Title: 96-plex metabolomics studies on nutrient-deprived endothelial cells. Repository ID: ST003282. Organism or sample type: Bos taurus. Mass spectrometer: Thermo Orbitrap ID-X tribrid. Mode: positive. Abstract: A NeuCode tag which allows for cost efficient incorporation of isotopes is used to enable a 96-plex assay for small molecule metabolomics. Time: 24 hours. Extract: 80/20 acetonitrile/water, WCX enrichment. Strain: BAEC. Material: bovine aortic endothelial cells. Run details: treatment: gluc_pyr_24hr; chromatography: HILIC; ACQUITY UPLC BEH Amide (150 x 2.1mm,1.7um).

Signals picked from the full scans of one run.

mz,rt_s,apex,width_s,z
209.206,565,1.4e5,14,-
300.291,565,4.7e5,32,-
211.235,566,1.0e6,6,-
215.267,566,2.2e5,4,-
293.336,566,4.3e5,6,-
215.260,567,2.7e5,8,-
298.371,567,5.0e5,9,-
293.330,567,3.8e5,11,-
294.339,567,2.7e5,11,-
301.390,567,2.2e5,14,1
210.232,568,9.7e5,14,-
210.229,568,5.8e5,8,-
213.158,568,3.7e5,3,-
214.256,568,3.3e5,6,-
299.375,568,4.7e5,9,1
299.363,568,3.0e5,9,-
211.238,569,8.1e5,4,-
210.234,569,7.6e5,8,-
217.278,569,3.4e5,5,-
215.263,569,2.0e5,7,-
292.321,569,2.9e5,24,-
298.357,569,2.7e5,7,-
297.264,569,2.1e5,15,-
298.362,569,2.1e5,7,-
298.278,569,1.9e5,9,-
301.273,569,1.6e5,5,-
298.334,569,1.4e5,19,1
209.196,570,9.9e5,7,-
295.351,570,2.4e5,23,-
300.273,570,1.7e5,13,-
298.258,570,1.1e5,8,-
213.158,571,4.3e5,6,1
217.237,571,1.3e5,13,-
210.238,571,1.1e5,21,-
300.384,571,3.7e5,14,-
216.272,572,9.3e5,6,-
211.239,572,4.5e5,9,-
214.123,572,1.9e5,38,-
302.385,572,5.7e5,7,-
298.357,572,2.4e5,8,-
217.278,573,6.9e5,10,-
214.259,573,4.5e5,9,-
211.208,573,3.4e5,8,1
212.251,573,2.4e5,11,-
212.227,573,1.1e5,4,-
300.386,573,2.8e5,24,-
301.273,573,1.8e5,5,-
208.190,574,1.1e5,20,-
298.371,574,4.1e5,4,-
292.323,574,3.2e5,40,-
299.364,575,2.4e5,4,-
301.289,575,2.1e5,11,-
210.202,576,4.9e5,15,-
211.254,576,4.2e5,15,-
211.208,576,3.6e5,7,-
293.330,576,3.1e5,10,-
294.235,576,2.2e5,3,-
300.261,576,2.1e5,3,-
209.196,577,1.1e6,4,-
211.240,577,2.1e5,7,-
297.242,577,3.6e5,7,1
301.273,577,1.4e5,5,-
209.219,578,8.2e5,7,-
212.116,578,5.8e5,25,-
215.144,578,3.3e5,10,-
210.248,578,3.0e5,14,-
296.247,578,1.9e5,3,-
296.242,578,1.6e5,4,-
296.236,578,1.5e5,6,1
298.263,578,1.3e5,4,-
212.260,579,3.5e5,15,-
297.243,579,3.2e5,4,-
300.261,579,3.0e5,6,1
295.232,579,2.5e5,6,-
216.141,580,2.9e5,29,-
300.267,580,3.0e5,6,1
299.277,580,2.9e5,16,-
293.232,580,2.8e5,6,-
299.263,580,2.8e5,8,-
295.241,580,2.6e5,8,-
300.385,580,2.1e5,14,-
292.333,580,1.7e5,6,-
298.357,580,1.6e5,5,-
300.273,580,1.6e5,13,-
294.223,580,1.3e5,9,-
211.119,582,3.1e5,25,1
209.228,582,2.4e5,6,-
216.187,583,1.8e5,6,-
301.390,583,1.6e5,15,1
215.181,584,1.3e5,7,-
295.242,584,1.8e5,6,-
300.268,584,1.7e5,3,-
301.277,584,1.6e5,16,1
298.358,584,1.3e5,4,-
213.251,585,2.7e5,3,-
212.246,585,2.5e5,4,-
210.234,585,1.3e5,4,-
211.238,585,1.3e5,4,-
207.213,585,1.1e5,9,-
293.330,585,2.8e5,11,-
